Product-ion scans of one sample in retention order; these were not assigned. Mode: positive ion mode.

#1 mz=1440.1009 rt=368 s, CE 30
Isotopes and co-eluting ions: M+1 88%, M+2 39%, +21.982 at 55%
95.0856 (4) 304.2203 (12) 579.5342 (100) 711.4834 (5)

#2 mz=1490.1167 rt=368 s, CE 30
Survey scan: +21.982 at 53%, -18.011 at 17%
95.0858 (13) 101.9985 (11) 124.9124 (11) 304.1902 (22) 304.2292 (25) 341.3065 (18) 579.5298 (81) 629.5447 (100)

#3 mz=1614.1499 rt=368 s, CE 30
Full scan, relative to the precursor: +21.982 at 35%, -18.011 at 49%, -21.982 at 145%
71.0689 (8) 86.0963 (11) 120.9662 (15) 144.9720 (8) 146.9819 (30) 152.3728 (8) 164.0083 (11) 174.3332 (8) 184.0726 (74) 209.3324 (9) 236.3120 (9) 273.7965 (8) 304.1971 (46) 629.5521 (10) 655.5612 (36) 677.5465 (17) 818.5677 (100) 836.6128 (32)

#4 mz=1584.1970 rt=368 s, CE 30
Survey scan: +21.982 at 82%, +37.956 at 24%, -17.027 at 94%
86.0965 (9) 124.9996 (4) 146.9822 (3) 184.0735 (100) 304.2116 (12) 788.6202 (21) 814.6390 (3)

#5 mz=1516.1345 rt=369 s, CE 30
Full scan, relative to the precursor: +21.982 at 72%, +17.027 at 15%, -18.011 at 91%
71.0857 (6) 85.1009 (7) 93.8331 (6) 95.0855 (6) 109.1013 (7) 120.0520 (6) 184.0736 (23) 304.2033 (30) 341.3062 (8) 579.5336 (70) 600.2443 (6) 629.5565 (7) 649.5031 (7) 655.5644 (100) 710.0848 (8) 922.9194 (7)

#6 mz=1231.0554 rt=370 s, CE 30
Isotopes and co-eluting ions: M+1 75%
304.2092 (10) 588.5320 (100) 665.5110 (86) 710.0275 (3) 1125.9742 (3)

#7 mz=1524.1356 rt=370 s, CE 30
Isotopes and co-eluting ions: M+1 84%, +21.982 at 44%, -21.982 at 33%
70.1218 (4) 71.0856 (4) 81.0699 (8) 83.0855 (4) 93.0701 (5) 95.0858 (8) 109.1013 (5) 120.9665 (12) 164.0088 (9) 184.0733 (6) 219.6823 (4) 265.2525 (5) 304.2191 (17) 387.2890 (61) 392.2914 (24) 605.5499 (100) 711.4795 (5) 778.5916 (7)

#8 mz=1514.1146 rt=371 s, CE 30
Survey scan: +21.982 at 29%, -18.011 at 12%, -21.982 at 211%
81.0699 (5) 83.0856 (4) 97.1008 (4) 109.1004 (5) 120.9661 (91) 145.9984 (4) 164.0083 (94) 184.0729 (16) 248.3050 (4) 304.2043 (18) 605.5497 (32) 606.5499 (23) 627.5331 (37) 628.5366 (33) 725.5038 (18) 726.5153 (8) 768.5506 (100) 769.5547 (92)

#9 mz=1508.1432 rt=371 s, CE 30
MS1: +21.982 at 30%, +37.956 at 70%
79.0540 (5) 81.0699 (12) 93.0698 (6) 95.0854 (12) 107.0855 (6) 109.1010 (4) 121.1006 (6) 184.0732 (50) 266.2822 (4) 279.2692 (5) 304.1976 (12) 304.2365 (4) 363.2883 (9) 364.2609 (31) 391.3204 (100) 613.5543 (13) 754.5692 (6) 762.5923 (11)

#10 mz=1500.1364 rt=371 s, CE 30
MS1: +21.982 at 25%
71.0855 (4) 81.0699 (10) 83.0855 (6) 93.0699 (5) 95.0855 (12) 97.1013 (6) 107.0852 (3) 109.1012 (6) 121.1011 (4) 123.1165 (3) 135.1170 (3) 266.2851 (4) 363.2889 (4) 364.2607 (18) 391.3204 (50) 605.5498 (100) 613.5546 (6) 754.5760 (4)

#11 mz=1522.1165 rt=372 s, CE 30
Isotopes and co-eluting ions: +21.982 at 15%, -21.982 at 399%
120.9662 (49) 145.9976 (4) 164.0083 (66) 184.0728 (5) 279.2692 (3) 304.2020 (13) 493.2684 (4) 605.5455 (21) 627.5338 (27) 635.5394 (5) 725.5134 (18) 733.5129 (21) 768.3989 (3) 768.5506 (100) 776.5561 (76)

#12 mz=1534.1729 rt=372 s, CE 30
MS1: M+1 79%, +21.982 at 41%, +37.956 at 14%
86.0966 (7) 184.0734 (100) 304.1889 (4) 304.2295 (4) 391.3194 (4) 711.9472 (3) 778.6049 (4) 788.6135 (16)

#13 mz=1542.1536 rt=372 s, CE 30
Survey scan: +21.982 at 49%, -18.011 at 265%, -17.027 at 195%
71.0856 (3) 81.0696 (4) 85.1011 (3) 86.0963 (10) 95.0853 (5) 97.1010 (3) 164.0081 (4) 184.0732 (100) 304.2024 (11) 605.5488 (53) 655.5646 (75) 710.1927 (4) 788.6116 (18) 796.5919 (3)

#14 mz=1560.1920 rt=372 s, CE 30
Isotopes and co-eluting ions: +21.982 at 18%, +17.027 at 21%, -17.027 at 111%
86.0965 (11) 184.0734 (100) 304.2269 (8) 711.7497 (3) 814.6305 (16)

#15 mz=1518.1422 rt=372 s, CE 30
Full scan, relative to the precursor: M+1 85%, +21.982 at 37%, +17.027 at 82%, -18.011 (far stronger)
81.0697 (10) 83.0857 (10) 95.0856 (14) 97.1015 (6) 109.1012 (5) 120.9663 (14) 121.1012 (3) 123.1166 (4) 135.1163 (4) 164.0084 (18) 184.0740 (4) 304.2202 (13) 308.2962 (5) 605.5504 (83) 627.5303 (5) 631.5657 (100) 768.5490 (20) 769.5558 (8)

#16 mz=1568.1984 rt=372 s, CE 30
86.0965 (12) 124.9997 (3) 184.0732 (100) 304.2243 (9) 605.5461 (3) 681.5768 (8) 790.5321 (3) 814.6263 (11) 822.6343 (4)

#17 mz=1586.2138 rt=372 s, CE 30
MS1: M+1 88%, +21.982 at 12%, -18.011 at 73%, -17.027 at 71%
86.0965 (8) 184.0733 (100) 185.0771 (6) 304.2050 (7) 840.6555 (11) 841.6602 (11)

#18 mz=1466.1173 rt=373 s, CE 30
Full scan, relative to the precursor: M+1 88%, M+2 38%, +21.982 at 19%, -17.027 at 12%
263.2919 (18) 282.0484 (19) 304.2029 (68) 374.7530 (18) 540.5174 (16) 579.5331 (85) 580.5372 (31) 605.5464 (100) 606.5501 (97) 847.8038 (18)

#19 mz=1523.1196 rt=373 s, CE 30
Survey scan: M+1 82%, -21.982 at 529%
83.0856 (7) 95.0854 (6) 120.9660 (84) 145.9974 (6) 164.0084 (100) 304.1967 (13) 605.5488 (26) 606.5530 (15) 627.5292 (28) 628.5356 (21) 725.5081 (6) 726.5106 (6) 733.5082 (15) 734.5132 (17) 768.5505 (84) 769.5549 (66) 776.5578 (63) 777.5594 (75)

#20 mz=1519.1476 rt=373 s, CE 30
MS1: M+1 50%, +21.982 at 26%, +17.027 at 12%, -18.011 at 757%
81.0699 (15) 83.0855 (15) 95.0855 (21) 97.1012 (12) 109.1011 (11) 120.9658 (17) 121.1012 (9) 164.0088 (18) 184.0730 (9) 265.2528 (9) 304.2103 (13) 605.5501 (98) 606.5527 (77) 627.5286 (9) 631.5654 (100) 632.5684 (92) 768.5488 (20) 769.5475 (14)

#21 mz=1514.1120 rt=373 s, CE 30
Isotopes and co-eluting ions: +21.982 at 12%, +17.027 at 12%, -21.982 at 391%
85.3905 (3) 95.0856 (3) 120.9661 (30) 164.0082 (39) 605.5495 (19) 627.5311 (28) 725.5084 (14) 768.5504 (100)

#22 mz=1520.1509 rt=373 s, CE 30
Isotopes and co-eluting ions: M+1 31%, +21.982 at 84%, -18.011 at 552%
81.0701 (17) 83.0858 (17) 95.0856 (39) 97.1013 (27) 109.1010 (12) 120.9663 (17) 121.1012 (11) 164.0085 (28) 184.0738 (14) 304.2032 (37) 605.5490 (95) 606.5537 (100) 607.5579 (40) 631.5687 (57) 632.5721 (92) 633.5706 (41) 768.5451 (11) 769.5465 (14)

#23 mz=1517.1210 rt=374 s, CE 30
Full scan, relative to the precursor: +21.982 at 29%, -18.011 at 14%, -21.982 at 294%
120.9661 (67) 138.9977 (10) 160.2461 (10) 164.0082 (99) 184.0738 (32) 266.4827 (10) 304.2015 (42) 605.5488 (13) 606.5515 (18) 607.5598 (14) 628.5334 (21) 629.5364 (36) 630.5468 (10) 727.5111 (14) 768.5457 (47) 769.5505 (100) 770.5571 (88) 771.5517 (38)

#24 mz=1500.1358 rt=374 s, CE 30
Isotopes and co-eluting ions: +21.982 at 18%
71.0856 (4) 79.0544 (3) 81.0699 (9) 83.0855 (7) 85.1012 (4) 93.0699 (5) 95.0856 (13) 97.1013 (5) 107.0854 (4) 109.1012 (7) 121.1014 (5) 135.1168 (4) 266.2839 (4) 364.2612 (18) 391.3205 (53) 605.5501 (100) 613.5559 (5) 754.5760 (4)

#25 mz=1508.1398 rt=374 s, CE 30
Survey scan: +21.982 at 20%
81.0699 (12) 83.0854 (4) 91.0536 (4) 93.0699 (10) 95.0855 (12) 107.0852 (7) 109.1007 (5) 121.1012 (4) 135.1166 (7) 184.0727 (12) 266.2838 (12) 279.2675 (6) 304.2020 (6) 364.2609 (38) 391.3204 (100) 613.5555 (16) 754.5759 (8)

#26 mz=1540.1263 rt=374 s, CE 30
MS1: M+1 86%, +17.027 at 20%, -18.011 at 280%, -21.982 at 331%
95.0858 (7) 120.9662 (78) 164.0080 (74) 170.8486 (7) 177.7853 (8) 184.0732 (27) 304.1897 (13) 304.2296 (14) 427.2463 (7) 529.3071 (7) 602.0811 (8) 605.5455 (25) 627.5292 (26) 631.5576 (15) 653.5471 (41) 751.5220 (12) 768.5491 (94) 794.5662 (100)

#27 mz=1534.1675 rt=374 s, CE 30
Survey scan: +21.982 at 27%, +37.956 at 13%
81.0697 (13) 86.0963 (5) 93.0698 (7) 95.0853 (7) 107.0859 (6) 109.1013 (5) 135.1164 (6) 184.0734 (100) 304.1961 (14) 364.2614 (25) 390.2751 (15) 391.3203 (90) 417.3363 (13) 605.5493 (4) 639.5709 (6) 712.1932 (4) 788.6216 (25) 790.5322 (7)

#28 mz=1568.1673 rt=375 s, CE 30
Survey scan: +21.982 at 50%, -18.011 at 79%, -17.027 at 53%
83.0857 (7) 95.0857 (8) 109.1006 (7) 122.1526 (5) 184.0732 (100) 193.4412 (5) 227.2617 (6) 230.2064 (5) 304.2182 (29) 531.8632 (6) 605.5478 (39) 606.5477 (40) 632.5495 (6) 655.5626 (8) 681.5782 (48) 682.5854 (45)

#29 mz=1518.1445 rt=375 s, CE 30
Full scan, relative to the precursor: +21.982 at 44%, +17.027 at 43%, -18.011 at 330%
70.1713 (3) 71.0856 (3) 81.0699 (12) 83.0854 (10) 85.1010 (3) 95.0855 (15) 97.1011 (8) 109.1010 (8) 120.9661 (4) 121.1012 (4) 135.1168 (4) 164.0082 (4) 184.0736 (10) 304.2100 (8) 605.5494 (92) 631.5659 (100) 768.5356 (3) 772.5867 (3)

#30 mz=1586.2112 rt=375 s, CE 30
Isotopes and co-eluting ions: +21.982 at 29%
86.0965 (9) 184.0733 (100) 185.0768 (7) 304.2148 (12) 840.6401 (10) 841.6545 (6)

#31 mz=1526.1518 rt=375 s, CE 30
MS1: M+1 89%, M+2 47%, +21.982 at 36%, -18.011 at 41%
71.0856 (5) 81.0700 (18) 83.0855 (13) 93.0699 (7) 95.0855 (18) 97.1009 (8) 109.1010 (12) 121.1013 (8) 135.1160 (8) 184.0735 (8) 304.2027 (11) 364.2600 (8) 390.2758 (21) 391.3203 (65) 417.3346 (10) 605.5497 (100) 631.5654 (48) 639.5682 (13)

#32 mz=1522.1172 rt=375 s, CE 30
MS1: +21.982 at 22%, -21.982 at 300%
81.0698 (6) 120.9661 (41) 145.9986 (4) 164.0084 (60) 193.8012 (4) 249.6161 (5) 304.2233 (21) 500.9953 (5) 605.5486 (24) 627.5311 (21) 635.5343 (5) 712.0508 (7) 725.5058 (9) 733.5098 (23) 768.5483 (98) 776.5558 (100) 1287.9459 (6) 1400.7957 (6)

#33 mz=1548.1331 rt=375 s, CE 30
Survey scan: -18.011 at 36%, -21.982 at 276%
95.0850 (7) 120.9661 (83) 145.9970 (11) 164.0081 (100) 184.0728 (10) 304.2234 (30) 605.5494 (24) 627.5274 (30) 725.5061 (14) 759.5230 (35) 768.5463 (94) 776.5468 (26) 790.5351 (8) 794.5665 (35) 802.5701 (78) 930.1142 (8) 1413.4911 (8) 1512.4020 (8)

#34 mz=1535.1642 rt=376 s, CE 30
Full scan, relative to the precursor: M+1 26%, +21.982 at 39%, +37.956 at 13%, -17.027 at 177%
78.2377 (9) 81.0699 (17) 88.4837 (9) 93.0698 (11) 95.0859 (19) 175.7539 (10) 184.0729 (76) 304.1879 (17) 304.2294 (20) 364.2624 (33) 390.2752 (17) 391.3205 (100) 392.3254 (44) 710.2767 (10) 741.7742 (10) 785.0852 (11) 832.0815 (10) 1204.5558 (10)

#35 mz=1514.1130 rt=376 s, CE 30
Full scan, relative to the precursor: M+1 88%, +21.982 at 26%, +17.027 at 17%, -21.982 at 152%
120.9661 (21) 164.0082 (40) 184.0730 (4) 304.2115 (9) 605.5516 (14) 627.5351 (23) 725.5065 (15) 768.5522 (100)

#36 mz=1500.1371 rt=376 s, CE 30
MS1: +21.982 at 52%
73.8276 (4) 78.5667 (4) 81.0696 (14) 83.0856 (4) 93.0703 (4) 95.0854 (14) 97.1005 (4) 135.1166 (5) 184.0732 (6) 304.1978 (16) 306.6064 (4) 364.2603 (16) 391.3212 (45) 476.5855 (4) 517.7122 (5) 605.5502 (100) 613.5549 (4) 711.6031 (5)

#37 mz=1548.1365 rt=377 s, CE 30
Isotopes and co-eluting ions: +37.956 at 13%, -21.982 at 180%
74.7037 (13) 120.9656 (29) 129.0778 (12) 164.0081 (100) 183.7354 (14) 208.6617 (13) 228.1222 (14) 304.2113 (69) 768.5483 (71) 769.5492 (30) 802.5659 (50) 803.5699 (46)

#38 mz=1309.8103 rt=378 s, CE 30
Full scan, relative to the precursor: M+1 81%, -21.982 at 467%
132.9872 (13) 304.2096 (10) 336.0662 (100) 834.6915 (5) 996.7285 (42) 1291.7795 (10) 1309.8073 (48)

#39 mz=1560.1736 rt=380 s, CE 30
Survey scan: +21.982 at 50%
79.0544 (4) 81.0700 (14) 91.0541 (5) 93.0701 (6) 95.0856 (13) 105.0701 (5) 121.1014 (8) 129.3282 (4) 135.1169 (4) 184.0742 (6) 294.3159 (6) 304.2079 (20) 307.2973 (4) 389.3052 (100) 391.3197 (7) 392.2933 (36) 639.5682 (14) 1093.4418 (5)

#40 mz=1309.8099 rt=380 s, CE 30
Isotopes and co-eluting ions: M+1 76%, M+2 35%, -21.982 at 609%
132.9871 (14) 226.0682 (4) 227.0156 (3) 304.1893 (5) 304.2292 (7) 336.0664 (100) 710.1860 (3) 996.7308 (41) 1291.7909 (11) 1309.8164 (60)

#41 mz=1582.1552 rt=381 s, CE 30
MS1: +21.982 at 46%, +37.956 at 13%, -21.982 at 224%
72.4420 (8) 83.0857 (7) 91.0675 (6) 95.0855 (8) 97.0637 (7) 120.9660 (56) 145.9967 (8) 154.6809 (8) 164.0083 (73) 184.0736 (11) 189.6640 (7) 304.2090 (32) 759.5190 (32) 760.5238 (26) 802.5727 (94) 803.5764 (100) 871.4349 (9)

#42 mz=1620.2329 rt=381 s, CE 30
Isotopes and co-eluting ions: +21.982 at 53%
86.0965 (9) 124.9994 (4) 184.0733 (100) 185.0772 (6) 304.1952 (3) 840.6594 (10) 841.6555 (12)

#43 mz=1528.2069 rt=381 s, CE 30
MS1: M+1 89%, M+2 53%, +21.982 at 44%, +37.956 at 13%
86.0962 (7) 184.0732 (100) 304.2133 (7) 748.6187 (25)

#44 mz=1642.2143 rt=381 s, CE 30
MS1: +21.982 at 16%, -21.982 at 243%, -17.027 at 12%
86.0967 (34) 92.4928 (5) 141.2520 (5) 146.9819 (72) 184.0728 (7) 196.5902 (5) 304.1913 (12) 304.2305 (10) 439.2707 (5) 657.5840 (8) 658.5839 (7) 679.5609 (46) 680.5606 (36) 712.0255 (8) 803.5491 (31) 804.5565 (19) 862.6308 (99) 863.6320 (100)

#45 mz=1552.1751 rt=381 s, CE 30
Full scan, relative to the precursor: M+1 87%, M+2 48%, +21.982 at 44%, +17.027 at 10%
81.0698 (10) 95.0854 (6) 109.1014 (5) 123.1172 (5) 148.8151 (5) 152.4232 (4) 184.0737 (53) 304.2165 (21) 389.3043 (53) 392.2903 (21) 457.6292 (5) 631.5635 (100) 639.5675 (6) 770.5876 (8) 771.6039 (18) 772.6107 (17) 1031.5626 (5) 1242.3114 (5)

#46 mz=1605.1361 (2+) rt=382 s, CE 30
124.9377 (3) 167.9792 (16) 184.0733 (5) 185.9896 (4) 304.2014 (13) 711.9288 (3) 824.5547 (98) 825.5547 (100)

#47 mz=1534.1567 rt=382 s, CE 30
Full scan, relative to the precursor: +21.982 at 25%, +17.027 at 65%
74.3069 (9) 81.0698 (16) 88.1546 (8) 93.0697 (8) 95.0852 (12) 119.0859 (8) 294.3152 (9) 295.3387 (8) 304.2113 (54) 329.2211 (8) 363.2899 (40) 389.3042 (100) 391.3175 (29) 392.2921 (77) 579.7631 (9) 599.3026 (9) 613.5641 (9) 712.2976 (11)

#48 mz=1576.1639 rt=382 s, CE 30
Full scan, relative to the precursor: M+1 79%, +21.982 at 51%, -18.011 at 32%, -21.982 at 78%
72.9599 (9) 82.8158 (10) 87.4515 (9) 102.9070 (9) 164.0074 (18) 251.6431 (9) 261.1685 (9) 304.2078 (38) 329.9570 (9) 354.3874 (9) 389.3025 (34) 655.5663 (100) 795.5638 (19) 796.5913 (18) 1254.9507 (14)

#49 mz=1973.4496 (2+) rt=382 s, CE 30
120.9659 (32) 164.0079 (28) 184.0731 (9) 304.1898 (8) 367.1067 (6) 389.3044 (18) 392.2919 (7) 491.2494 (9) 661.5462 (7) 710.1349 (5) 759.5246 (25) 802.5723 (100) 803.5798 (61) 804.5642 (8) 824.5507 (38) 825.5568 (21) 1052.0442 (5) 3316.4951 (6)

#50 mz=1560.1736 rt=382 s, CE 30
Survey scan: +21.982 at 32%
79.0543 (8) 81.0699 (13) 91.0541 (8) 93.0700 (10) 95.0855 (12) 107.0854 (6) 119.0855 (6) 121.1012 (9) 294.3147 (10) 307.2997 (6) 389.3047 (100) 390.3082 (34) 392.2920 (39) 393.2953 (11) 639.5709 (10) 640.5745 (8) 780.5862 (6) 781.5958 (5)

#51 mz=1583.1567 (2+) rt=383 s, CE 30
81.0703 (3) 95.0855 (4) 120.9661 (39) 145.9981 (7) 164.0082 (43) 304.2216 (8) 307.3002 (7) 491.2527 (10) 661.5516 (11) 662.5541 (7) 759.5306 (31) 760.5323 (26) 802.5716 (100) 803.5746 (93) 824.5505 (3)

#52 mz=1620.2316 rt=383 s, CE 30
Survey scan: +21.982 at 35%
86.0963 (8) 125.0000 (5) 184.0733 (100) 185.0769 (6) 840.6530 (10) 841.6556 (10)

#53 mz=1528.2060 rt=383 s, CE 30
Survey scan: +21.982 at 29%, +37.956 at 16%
86.0964 (4) 124.9999 (3) 184.0733 (100) 304.1961 (11) 748.6168 (24)

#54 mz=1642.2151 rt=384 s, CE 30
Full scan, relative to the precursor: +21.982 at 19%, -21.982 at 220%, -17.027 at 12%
71.0731 (5) 86.0964 (34) 102.7431 (4) 109.9945 (4) 146.9816 (81) 184.0734 (8) 187.5443 (4) 304.2165 (21) 657.5856 (16) 679.5611 (50) 680.5698 (39) 712.0303 (7) 803.5591 (30) 804.5574 (22) 862.6299 (85) 863.6304 (100) 1265.4324 (5) 1365.3025 (6)

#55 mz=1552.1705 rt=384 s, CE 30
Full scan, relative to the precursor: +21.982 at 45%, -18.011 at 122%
81.0699 (11) 95.0853 (9) 106.9581 (8) 177.3234 (8) 184.0739 (14) 228.7002 (9) 304.2281 (16) 389.3041 (50) 392.2924 (15) 392.3558 (8) 631.5679 (100) 711.5354 (8) 771.6035 (12) 772.6052 (10)

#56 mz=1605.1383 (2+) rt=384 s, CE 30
167.9801 (17) 185.9905 (7) 304.1886 (3) 304.2288 (5) 802.5684 (6) 803.5707 (3) 824.5541 (100) 825.5571 (92)

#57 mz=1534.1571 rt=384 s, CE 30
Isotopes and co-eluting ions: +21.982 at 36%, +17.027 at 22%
79.0542 (10) 81.0700 (15) 91.0543 (8) 93.4566 (8) 95.0855 (12) 102.0590 (7) 104.2828 (8) 131.5142 (8) 202.9271 (8) 304.2194 (39) 363.2892 (49) 389.3051 (100) 392.2927 (59) 710.2300 (10) 715.9973 (8) 772.8043 (8) 856.8843 (8)

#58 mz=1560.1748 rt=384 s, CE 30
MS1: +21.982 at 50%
79.0542 (6) 81.0699 (8) 93.0697 (8) 95.0853 (10) 107.0853 (6) 119.0855 (5) 121.1010 (6) 294.3156 (8) 304.1967 (6) 307.2995 (7) 389.3047 (100) 390.3081 (39) 392.2923 (44) 393.2951 (12) 639.5670 (11) 640.5728 (9) 780.5892 (6) 781.5849 (7)

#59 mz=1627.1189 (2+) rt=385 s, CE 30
77.2771 (5) 106.3137 (5) 124.9378 (8) 154.5996 (5) 167.9795 (40) 184.0731 (8) 188.5933 (5) 304.1916 (9) 304.2252 (10) 710.2599 (6) 781.5024 (6) 782.5138 (6) 824.5547 (98) 825.5594 (100) 1627.1218 (55)

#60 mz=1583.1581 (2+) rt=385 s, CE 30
95.0849 (4) 120.9659 (31) 164.0083 (44) 304.1941 (10) 304.2343 (8) 307.2995 (6) 491.2504 (12) 661.5460 (15) 662.5563 (13) 712.3536 (5) 759.5316 (37) 760.5334 (30) 802.5704 (100) 803.5745 (97) 1123.4951 (3) 1130.6171 (3)

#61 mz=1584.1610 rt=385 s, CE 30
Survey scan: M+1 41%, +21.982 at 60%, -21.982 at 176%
79.4860 (8) 104.4329 (9) 109.1085 (8) 120.9657 (53) 121.1015 (9) 164.0084 (49) 303.0682 (7) 304.2195 (34) 394.8788 (9) 491.2500 (9) 531.2205 (7) 640.5699 (8) 759.5312 (12) 760.5349 (11) 761.5380 (10) 802.5778 (60) 803.5728 (100) 804.5730 (43)

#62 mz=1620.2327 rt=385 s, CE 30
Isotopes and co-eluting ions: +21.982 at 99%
86.0963 (6) 104.9974 (3) 119.3712 (3) 125.0005 (3) 131.2366 (4) 142.0654 (4) 148.0021 (3) 184.0734 (100) 255.8082 (4) 304.1922 (10) 304.2334 (7) 318.1823 (4) 324.9634 (4) 330.7405 (4) 824.5452 (4) 840.6615 (27) 1142.2935 (4) 1181.8915 (4)

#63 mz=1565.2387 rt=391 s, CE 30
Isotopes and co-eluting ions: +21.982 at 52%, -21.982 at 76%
71.0729 (9) 86.0963 (49) 96.8163 (6) 146.9820 (46) 148.8474 (8) 175.2220 (7) 184.0731 (42) 264.2688 (6) 304.2133 (39) 539.2241 (7) 652.5981 (100) 653.6075 (82) 712.6697 (8) 776.5892 (63) 777.5956 (64) 835.6660 (97) 836.6719 (92) 851.3621 (7)

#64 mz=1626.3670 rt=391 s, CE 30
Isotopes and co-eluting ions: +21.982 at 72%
86.0964 (12) 124.9998 (7) 184.0733 (100) 185.0765 (6) 813.6848 (4) 814.6900 (4)

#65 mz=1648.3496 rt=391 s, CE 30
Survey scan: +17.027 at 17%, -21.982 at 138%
71.0728 (6) 86.0964 (35) 146.9816 (27) 184.0732 (3) 198.0883 (7) 304.2102 (9) 652.6001 (79) 653.6028 (57) 776.5933 (52) 777.5961 (43) 835.6658 (100) 836.6689 (90)

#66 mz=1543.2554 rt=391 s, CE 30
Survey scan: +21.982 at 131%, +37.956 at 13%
86.0965 (8) 124.9996 (4) 184.0733 (100) 185.0759 (5) 813.6725 (4) 814.6803 (4)

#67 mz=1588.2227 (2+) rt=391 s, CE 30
86.0963 (47) 146.9817 (44) 184.0731 (70) 184.9567 (13) 304.2199 (54) 652.6016 (100) 653.6051 (75) 774.5310 (13) 775.5360 (18) 776.5883 (75) 777.5918 (47) 835.6661 (80) 836.6613 (88) 1197.5636 (13) 1371.4937 (14) 1492.8885 (13) 1499.8529 (13) 1588.2024 (47)

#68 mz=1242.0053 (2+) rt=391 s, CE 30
86.0964 (27) 146.9816 (20) 304.2175 (6) 612.6071 (4) 652.5996 (81) 653.6040 (31) 776.5917 (57) 777.5955 (21) 835.6658 (100) 836.6688 (45) 837.6707 (4) 1648.2970 (5) 1649.3129 (6)

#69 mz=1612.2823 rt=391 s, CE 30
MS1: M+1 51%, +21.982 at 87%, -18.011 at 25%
86.0964 (10) 125.0001 (4) 184.0733 (100) 185.0764 (5) 304.2069 (3)

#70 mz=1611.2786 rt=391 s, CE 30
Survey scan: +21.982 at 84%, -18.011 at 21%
86.0964 (9) 124.9998 (5) 184.0733 (100) 813.6851 (9)

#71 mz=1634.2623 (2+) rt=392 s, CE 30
71.0731 (3) 86.0964 (27) 92.9596 (3) 146.9812 (19) 184.0735 (41) 304.1914 (5) 304.2303 (6) 652.5991 (73) 653.6042 (51) 712.7200 (4) 776.5906 (69) 777.5963 (53) 835.6658 (89) 836.6697 (100)

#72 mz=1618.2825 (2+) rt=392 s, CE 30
86.0961 (32) 120.9659 (6) 146.9816 (12) 184.0734 (43) 304.2231 (33) 652.5992 (100) 653.6005 (35) 679.5637 (25) 712.5354 (10) 776.5867 (75) 777.5839 (27) 820.5823 (45) 835.6666 (87) 836.6654 (49) 1083.8590 (8) 1122.1099 (7) 1232.6652 (7) 1464.6191 (7)

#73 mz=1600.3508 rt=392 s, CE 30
86.0965 (12) 124.9998 (6) 184.0733 (100) 185.0770 (6) 787.6666 (3) 813.6861 (4) 814.6857 (3)

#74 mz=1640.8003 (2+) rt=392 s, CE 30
86.0964 (18) 146.9816 (7) 184.0733 (100) 304.2136 (9) 652.5995 (45) 653.6011 (11) 776.5901 (37) 777.5913 (7) 813.6701 (9) 835.6671 (46) 836.6682 (12) 842.5548 (11) 843.5659 (8)

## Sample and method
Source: Homo sapiens
MS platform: Thermo Q Exactive HF hybrid Orbitrap
Study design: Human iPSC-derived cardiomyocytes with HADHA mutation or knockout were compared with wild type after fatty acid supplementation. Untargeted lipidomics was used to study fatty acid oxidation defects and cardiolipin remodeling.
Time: 12 days
Method: reversed phase C18, positive mode
Genotype: HADHA mutant
Material: iPSC-derived cardiomyocytes
Treatment: fatty acid supplementation
Mass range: highmz
Title: TFPa/HADHA is required for fatty acid beta-oxidation and cardiolipin re-modeling in human cardiomyocytes (part-I)
